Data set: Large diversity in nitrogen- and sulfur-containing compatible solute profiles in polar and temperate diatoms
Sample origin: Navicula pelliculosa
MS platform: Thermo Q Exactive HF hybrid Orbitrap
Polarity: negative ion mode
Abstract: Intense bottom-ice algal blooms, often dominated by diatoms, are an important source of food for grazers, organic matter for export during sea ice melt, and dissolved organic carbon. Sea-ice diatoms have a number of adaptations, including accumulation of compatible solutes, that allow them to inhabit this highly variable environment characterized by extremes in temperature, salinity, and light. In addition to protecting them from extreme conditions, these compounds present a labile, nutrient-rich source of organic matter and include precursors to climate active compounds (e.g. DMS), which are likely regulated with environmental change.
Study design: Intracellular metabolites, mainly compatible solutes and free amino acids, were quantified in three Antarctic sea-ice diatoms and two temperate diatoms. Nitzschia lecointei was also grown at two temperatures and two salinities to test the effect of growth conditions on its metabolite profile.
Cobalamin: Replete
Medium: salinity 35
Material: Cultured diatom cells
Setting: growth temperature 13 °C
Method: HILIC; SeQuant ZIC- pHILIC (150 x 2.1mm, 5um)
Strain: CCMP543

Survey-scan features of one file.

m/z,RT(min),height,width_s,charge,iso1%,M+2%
182.028,0.07,4.7e5,5,-,-,-
224.038,0.07,4.0e4,5,-,-,-
164.082,0.08,6.3e5,5,-,-,-
226.054,0.08,6.1e5,4,-,-,-
156.996,0.08,5.0e5,4,-,-,-
121.028,0.08,4.2e5,4,-,-,-
141.019,0.08,3.9e5,3,-,-,-
128.034,0.08,3.7e5,5,-,-,-
228.070,0.08,3.7e5,4,-,-,-
138.019,0.08,2.9e5,3,-,-,-
118.917,0.08,2.7e5,6,-,-,-
94.992,0.10,6.3e5,5,-,-,-
103.003,0.10,6.2e5,5,-,-,-
87.044,0.10,6.1e5,23,-,-,-
112.003,0.10,5.5e5,3,-,-,-
101.023,0.10,5.1e5,4,-,-,-
124.003,0.10,4.6e5,6,-,-,-
93.033,0.10,4.1e5,22,-,-,-
99.008,0.10,3.4e5,4,-,-,-
123.008,0.10,3.2e5,5,-,-,-
111.008,0.10,3.1e5,4,-,-,-
146.024,0.10,2.9e5,4,-,-,-
139.998,0.10,2.3e5,6,-,-,-
98.955,0.10,2.3e5,5,-,-,-
113.023,0.10,1.5e5,4,-,-,-
95.013,0.10,1.5e5,5,-,-,-
127.003,0.10,1.4e5,6,-,-,-
139.003,0.10,1.2e5,5,-,-,-
172.007,0.10,9.5e4,5,-,-,-
109.029,0.10,8.5e4,5,-,-,-
129.055,0.10,7.5e4,6,-,-,-
148.112,0.12,8.5e4,5,-,-,-
214.080,0.15,2.9e5,10,-,-,-
61.027,0.16,2.7e5,15,-,-,-
61.004,0.18,1.5e5,8,-,-,-
164.035,0.18,1.3e5,7,-,-,-
107.037,0.18,1.0e5,8,-,-,-
116.933,0.19,3.9e5,135,-,-,-
64.000,0.19,1.4e5,18,-,-,-
115.039,0.19,1.4e5,15,-,-,-
283.630,0.19,9.4e4,8,-,-,-
238.128,0.19,9.4e4,12,-,-,-
145.051,0.21,6.3e5,7,-,-,-
90.009,0.21,5.8e5,4,-,-,-
121.051,0.21,5.8e5,5,-,-,-
118.040,0.21,5.2e5,5,-,-,-
93.008,0.21,4.1e5,8,-,-,-
89.013,0.21,3.9e5,4,-,-,-
159.067,0.21,3.8e5,7,-,-,-
144.056,0.21,2.9e5,6,-,-,-
89.023,0.21,1.4e5,23,-,-,-
112.985,0.21,1.2e5,12,-,-,-
283.637,0.23,1.4e5,69,-,-,-
165.078,0.23,8.6e4,9,-,-,-
165.019,0.24,2.2e5,53,-,-,-
214.081,0.26,3.1e5,27,-,-,-
61.036,0.26,2.8e5,71,-,-,-
76.969,0.27,5.3e5,11,-,-,-
284.268,0.27,3.7e5,60,-,-,-
215.074,0.27,3.5e5,85,-,-,-
169.098,0.29,1.2e5,14,-,-,-
167.057,0.31,1.1e5,22,-,-,-
81.045,0.34,5.7e5,4,-,-,-
110.035,0.34,4.9e5,4,-,-,-
92.049,0.36,2.8e5,47,-,-,-
148.952,0.36,8.0e4,6,-,-,-
60.978,0.39,2.5e5,21,-,-,-
227.519,0.39,1.7e5,8,-,-,-
325.185,0.39,1.7e5,49,-,-,-
336.328,0.39,9.9e4,19,-,-,-
91.021,0.40,2.0e5,36,-,-,-
60.869,0.42,5.1e5,20,-,-,-
61.004,0.42,2.5e5,19,-,-,-
61.027,0.43,2.3e5,14,-,-,-
87.019,0.43,1.1e5,7,-,-,-
201.906,0.43,1.1e5,22,-,-,-
164.035,0.45,1.5e5,10,-,-,-
60.957,0.46,2.7e5,56,-,-,-
138.910,0.46,1.3e5,44,-,-,-
110.035,0.46,9.2e4,5,-,-,-
227.514,0.48,1.7e5,11,-,-,-
297.153,0.48,8.8e4,8,-,-,-
132.056,0.49,3.7e5,7,-,-,-
129.091,0.51,9.8e4,9,-,-,-
239.140,0.53,1.1e5,16,-,-,-
61.027,0.56,2.6e5,19,-,-,-
60.869,0.57,4.2e5,9,-,-,-
64.000,0.59,1.4e5,8,-,-,-
201.906,0.59,1.0e5,6,-,-,-
283.630,0.62,8.5e4,7,-,-,-
60.967,0.64,5.6e5,5,-,-,-
132.056,0.65,6.2e5,5,-,-,-
92.024,0.65,5.4e5,7,-,-,-
145.051,0.65,4.6e5,5,-,-,-
136.051,0.65,4.3e5,5,-,-,-
120.056,0.65,4.1e5,5,-,-,-
123.055,0.65,4.0e5,6,-,-,-
110.035,0.65,3.7e5,6,-,-,-
133.051,0.65,3.6e5,5,-,-,-
105.045,0.65,3.6e5,5,-,-,-
134.035,0.65,3.2e5,3,-,-,-
159.067,0.65,3.0e5,5,-,-,-
148.051,0.65,3.0e5,4,-,-,-
111.055,0.65,2.9e5,4,-,-,-
124.051,0.65,2.5e5,7,-,-,-
130.040,0.65,2.4e5,4,-,-,-
163.062,0.65,2.4e5,6,-,-,-
95.024,0.65,2.4e5,6,-,-,-
134.071,0.65,2.2e5,10,-,-,-
150.066,0.65,1.9e5,6,-,-,-
186.078,0.65,1.8e5,5,-,-,-
227.507,0.67,1.7e5,16,-,-,-
100.985,0.67,1.2e5,8,-,-,-
60.974,0.70,1.1e5,4,-,-,-
61.027,0.71,2.4e5,16,-,-,-
161.913,0.71,1.1e5,13,-,-,-
256.237,0.73,3.1e5,159,-,-,-
131.035,0.73,2.1e5,14,-,-,-
146.024,0.73,1.6e5,26,-,-,-
206.163,0.73,1.2e5,20,-,-,-
60.869,0.76,4.8e5,16,-,-,-
61.027,0.76,3.2e5,26,-,-,-
164.035,0.76,1.5e5,17,-,-,-
293.177,0.76,1.0e5,7,-,-,-
61.017,0.78,5.9e5,18,-,-,-
107.043,0.78,5.0e5,5,-,-,-
92.024,0.78,4.9e5,6,-,-,-
136.051,0.78,3.2e5,6,-,-,-
118.040,0.78,2.3e5,14,-,-,-
336.328,0.78,1.4e5,9,-,-,-
61.010,0.78,1.4e5,13,-,-,-
61.005,0.81,2.9e5,22,-,-,-
60.978,0.81,2.7e5,15,-,-,-
167.057,0.81,1.3e5,8,-,-,-
195.905,0.88,1.1e5,13,-,-,-
227.501,0.90,1.9e5,20,-,-,-
239.140,0.90,9.4e4,10,-,-,-
157.012,0.91,1.0e5,5,-,-,-
61.037,0.93,1.9e5,12,-,-,-
138.019,0.93,8.4e4,5,-,-,-
100.985,0.95,1.4e5,58,-,-,-
92.024,0.96,6.6e5,7,-,-,-
82.029,0.96,5.3e5,4,-,-,-
68.013,0.96,4.4e5,10,-,-,-
136.051,0.96,2.8e5,7,-,-,-
107.024,0.96,2.6e5,8,-,-,-
157.051,0.96,2.3e5,8,-,-,-
95.024,0.96,2.2e5,8,-,-,-
124.051,0.96,2.0e5,7,-,-,-
163.062,1.02,3.4e5,9,-,-,-
147.067,1.02,2.5e5,7,-,-,-
339.904,1.02,2.1e5,53,-,-,-
134.035,1.04,2.3e5,9,-,-,-
227.497,1.04,1.8e5,14,-,-,-
111.019,1.05,1.3e5,19,-,-,-
61.002,1.08,6.3e5,7,-,-,-
60.957,1.08,2.7e5,13,-,-,-
102.055,1.15,2.6e5,89,-,-,-
227.493,1.16,1.8e5,19,-,-,-
64.000,1.16,1.5e5,17,-,-,-
109.941,1.18,1.0e5,8,-,-,-
138.066,1.21,2.1e5,6,-,-,-
84.008,1.21,2.0e5,32,-,-,-
82.040,1.22,6.4e5,4,-,-,-
92.024,1.22,5.1e5,11,-,-,-
99.019,1.22,2.9e5,6,-,-,-
61.027,1.22,2.9e5,22,-,-,-
81.045,1.22,2.6e5,7,-,-,-
107.024,1.22,2.0e5,4,-,-,-
214.080,1.24,2.2e5,9,-,-,-
89.023,1.24,1.3e5,44,-,-,-
87.008,1.24,1.1e5,20,-,-,-
206.163,1.27,1.1e5,9,-,-,-
60.979,1.30,2.4e5,19,-,-,-
61.017,1.33,6.4e5,6,-,-,-
134.071,1.33,1.2e5,12,-,-,-
123.901,1.35,8.5e4,4,-,-,-
130.040,1.36,5.5e5,4,-,-,-
159.067,1.36,4.3e5,8,-,-,-
171.067,1.36,4.2e5,9,-,-,-
186.078,1.36,3.7e5,9,-,-,-
118.040,1.36,3.2e5,9,-,-,-
147.067,1.36,3.0e5,17,-,-,-
157.051,1.36,3.0e5,14,-,-,-
131.035,1.36,3.0e5,7,-,-,-
148.051,1.36,3.0e5,17,-,-,-
163.062,1.36,2.5e5,22,-,-,-
173.083,1.36,2.0e5,9,-,-,-
144.056,1.36,1.9e5,15,-,-,-
95.024,1.36,1.7e5,19,-,-,-
72.992,1.36,1.2e5,7,-,-,-
283.637,1.36,1.0e5,8,-,-,-
145.051,1.39,3.4e5,12,-,-,-
136.051,1.41,2.4e5,27,-,-,-
61.005,1.41,2.3e5,8,-,-,-
110.035,1.41,2.2e5,16,-,-,-
227.489,1.41,2.1e5,17,-,-,-
74.993,1.41,1.4e5,18,-,-,-
105.045,1.44,3.6e5,18,-,-,-
107.043,1.44,3.6e5,17,-,-,-
146.072,1.44,1.4e5,14,-,-,-
293.176,1.44,1.3e5,11,-,-,-
177.078,1.44,1.2e5,7,-,-,-
115.039,1.44,7.7e4,6,-,-,-
61.027,1.46,2.6e5,21,-,-,-
146.965,1.50,4.5e5,81,-,-,-
60.974,1.50,1.2e5,7,-,-,-
64.000,1.52,1.6e5,17,-,-,-
337.907,1.55,4.5e5,47,-,-,-
227.486,1.55,2.2e5,25,-,-,-
138.066,1.58,1.6e5,21,-,-,-
115.003,1.58,1.1e5,20,-,-,-
162.067,1.60,1.2e5,5,-,-,-
311.169,1.63,3.2e5,12,-,-,-
493.337,1.63,2.9e5,7,-,-,-
317.140,1.63,2.8e5,6,-,-,-
277.145,1.63,1.8e5,13,-,-,-
297.153,1.64,2.9e5,8,-,-,-
325.185,1.64,1.9e5,79,-,-,-
99.019,1.66,2.2e5,9,-,-,-
61.017,1.67,6.1e5,6,-,-,-
121.028,1.67,1.3e5,8,-,-,-
169.098,1.67,1.0e5,12,-,-,-
239.140,1.70,1.0e5,10,-,-,-
315.197,1.72,2.7e5,5,-,-,-
60.974,1.72,1.5e5,15,-,-,-
97.040,1.72,1.2e5,8,-,-,-
253.217,1.73,2.4e5,6,-,-,-
317.213,1.73,2.1e5,6,-,-,-
309.171,1.73,1.4e5,6,-,-,-
150.066,1.75,2.2e5,19,-,-,-
124.051,1.75,1.6e5,9,-,-,-
333.208,1.77,4.9e5,6,-,-,-
227.202,1.77,3.8e5,8,-,-,-
267.197,1.77,3.6e5,6,-,-,-
213.186,1.77,2.8e5,5,-,-,-
347.187,1.77,2.5e5,9,-,-,-
223.170,1.77,1.9e5,5,-,-,-
281.176,1.77,1.3e5,4,-,-,-
74.024,1.77,1.2e5,11,-,-,-
201.149,1.77,1.1e5,4,-,-,-
251.050,1.78,2.4e5,7,-,-,-
131.061,1.78,2.2e5,6,-,-,-
277.181,1.78,1.8e5,10,-,-,-
241.181,1.78,1.6e5,6,-,-,-
295.192,1.78,1.4e5,14,-,-,-
225.186,1.78,1.1e5,5,-,-,-
129.055,1.78,8.2e4,8,-,-,-
121.051,1.80,5.9e5,7,-,-,-
130.040,1.80,5.8e5,7,-,-,-
145.051,1.80,4.8e5,12,-,-,-
92.024,1.80,4.7e5,4,-,-,-
157.051,1.80,4.5e5,8,-,-,-
118.040,1.80,3.9e5,6,-,-,-
133.051,1.80,3.5e5,11,-,-,-
186.078,1.80,3.5e5,8,-,-,-
147.067,1.80,3.3e5,7,-,-,-
159.067,1.80,3.3e5,4,-,-,-
148.051,1.80,3.1e5,17,-,-,-
134.035,1.80,2.9e5,17,-,-,-
269.213,1.80,2.2e5,8,-,-,-
197.154,1.80,2.0e5,8,-,-,-
162.078,1.80,2.0e5,5,-,-,-
173.083,1.80,1.8e5,6,-,-,-
247.134,1.80,1.7e5,7,-,-,-
349.202,1.81,4.2e5,10,-,-,-
60.979,1.81,2.7e5,34,-,-,-
187.134,1.81,1.9e5,8,-,-,-
253.145,1.83,4.9e5,7,-,-,-
183.139,1.83,1.8e5,8,-,-,-
60.957,1.84,3.2e5,27,-,-,-
209.155,1.84,2.6e5,7,-,-,-
60.979,1.84,2.4e5,13,-,-,-
311.187,1.84,1.5e5,5,-,-,-
227.165,1.84,9.1e4,5,-,-,-
173.118,1.86,3.9e5,9,-,-,-
213.149,1.86,2.7e5,12,-,-,-
283.192,1.86,1.8e5,11,-,-,-
196.134,1.86,8.0e4,6,-,-,-
221.082,1.87,4.6e5,8,-,-,-
243.197,1.87,1.7e5,8,-,-,-
177.091,1.89,2.9e5,7,-,-,-
365.197,1.89,2.9e5,18,-,-,-
169.123,1.89,1.7e5,13,-,-,-
146.024,1.89,1.5e5,41,-,-,-
60.869,1.91,4.9e5,14,-,-,-
155.107,1.91,2.6e5,6,-,-,-
165.019,1.91,2.5e5,13,-,-,-
201.149,1.92,1.6e5,5,-,-,-
285.207,1.92,1.3e5,8,-,-,-
117.018,1.92,1.0e5,6,-,-,-
61.027,1.94,3.1e5,22,-,-,-
159.102,1.94,2.3e5,8,-,-,-
207.102,1.94,2.1e5,6,-,-,-
141.091,1.95,2.4e5,7,-,-,-
64.000,1.95,1.6e5,5,-,-,-
351.218,1.95,1.6e5,11,-,-,-
201.113,1.95,1.3e5,12,-,-,-
283.155,1.95,1.1e5,5,-,-,-
233.155,1.95,1.1e5,12,-,-,-
60.967,1.97,6.4e5,6,-,-,-
112.985,1.97,3.7e5,8,-,-,-
213.964,1.97,3.3e5,8,-,-,-
163.076,1.97,2.3e5,5,-,-,-
277.156,1.97,1.6e5,5,-,-,-
199.134,1.97,1.6e5,20,-,-,-
207.012,1.98,2.8e5,7,-,-,-
215.165,2.00,3.8e5,8,-,-,-
223.134,2.00,1.8e5,5,-,-,-
127.112,2.00,1.3e5,5,-,-,-
61.027,2.02,2.6e5,10,-,-,-
185.118,2.02,2.0e5,9,-,-,-
115.039,2.02,1.1e5,7,-,-,-
60.957,2.03,2.9e5,38,-,-,-
214.080,2.03,2.6e5,53,-,-,-
145.086,2.06,3.1e5,8,-,-,-
88.039,2.06,1.6e5,17,-,-,-
168.102,2.06,1.2e5,6,-,-,-
137.024,2.09,3.1e5,7,-,-,-
61.036,2.09,3.1e5,17,-,-,-
169.086,2.09,2.8e5,14,-,-,-
125.096,2.09,1.8e5,8,-,-,-
163.033,2.09,1.8e5,17,-,-,-
180.033,2.09,1.2e5,7,-,-,-
167.057,2.09,1.2e5,16,-,-,-
201.149,2.11,4.6e5,7,-,-,-
61.027,2.11,3.1e5,19,-,-,-
239.140,2.11,1.1e5,12,-,-,-
80.964,2.13,5.7e5,21,-,-,-
129.055,2.13,2.8e5,8,-,-,-
165.040,2.13,2.0e5,7,-,-,-
117.018,2.13,1.7e5,19,-,-,-
61.009,2.13,1.7e5,39,-,-,-
128.034,2.14,1.6e5,138,-,-,-
60.957,2.16,2.2e5,11,-,-,-
99.019,2.16,1.3e5,20,-,-,-
227.477,2.17,1.9e5,16,-,-,-
64.000,2.17,1.4e5,10,-,-,-
131.035,2.19,6.1e5,7,-,-,-
133.051,2.19,5.9e5,6,-,-,-
171.067,2.19,5.7e5,7,-,-,-
124.051,2.19,1.7e5,6,-,-,-
122.035,2.19,1.4e5,11,-,-,-
99.925,2.19,1.1e5,14,-,-,-
187.097,2.19,1.0e5,13,-,-,-
154.087,2.20,2.9e5,13,-,-,-
89.042,2.20,2.3e5,9,-,-,-
367.213,2.20,1.5e5,15,-,-,-
168.050,2.20,1.2e5,9,-,-,-
61.017,2.22,5.5e5,5,-,-,-
233.039,2.22,2.5e5,9,-,-,-
175.097,2.22,1.2e5,9,-,-,-
300.182,2.23,3.4e5,7,-,-,-
163.062,2.23,2.6e5,23,-,-,-
97.040,2.23,1.1e5,8,-,-,-
162.025,2.25,6.1e5,13,-,-,-
187.133,2.25,3.9e5,7,-,-,-
239.140,2.25,1.1e5,18,-,-,-
60.980,2.26,1.9e5,6,-,-,-
60.975,2.26,1.3e5,9,-,-,-
65.013,2.28,5.3e5,6,-,-,-
68.013,2.28,4.2e5,5,-,-,-
111.055,2.28,3.0e5,6,-,-,-
150.066,2.28,2.6e5,19,-,-,-
114.019,2.28,1.7e5,7,-,-,-
318.102,2.29,3.1e5,6,-,-,-
283.638,2.29,9.2e4,16,-,-,-
136.051,2.31,3.9e5,6,-,-,-
100.039,2.31,1.7e5,29,-,-,-
159.067,2.32,2.1e5,6,-,-,-
110.035,2.32,2.0e5,13,-,-,-
146.024,2.32,1.1e5,8,-,-,-
135.044,2.34,4.5e5,6,-,-,-
249.970,2.34,2.7e5,125,-,-,-
115.039,2.34,2.5e5,6,-,-,-
163.076,2.36,3.5e5,10,-,-,-
155.071,2.36,3.3e5,7,-,-,-
100.985,2.36,1.6e5,31,-,-,-
72.008,2.36,1.5e5,6,-,-,-
60.869,2.37,5.1e5,6,-,-,-
135.091,2.37,1.9e5,7,-,-,-
93.033,2.39,3.3e5,19,-,-,-
183.102,2.39,2.3e5,13,-,-,-
157.086,2.39,2.2e5,24,-,-,-
193.087,2.40,3.3e5,7,-,-,-
227.202,2.42,1.6e5,39,-,-,-
74.993,2.42,1.3e5,8,-,-,-
206.163,2.42,1.1e5,41,-,-,-
81.045,2.43,2.0e5,6,-,-,-
89.023,2.43,1.3e5,16,-,-,-
61.027,2.45,2.9e5,7,-,-,-
136.016,2.45,1.9e5,7,-,-,-
137.940,2.45,1.3e5,8,-,-,-
173.118,2.46,5.0e5,8,-,-,-
96.959,2.46,5.0e5,25,-,-,-
151.039,2.46,2.8e5,7,-,-,-
293.151,2.46,1.4e5,5,-,-,-
177.049,2.48,4.2e5,14,-,-,-
64.000,2.48,1.4e5,14,-,-,-
185.082,2.48,1.2e5,4,-,-,-
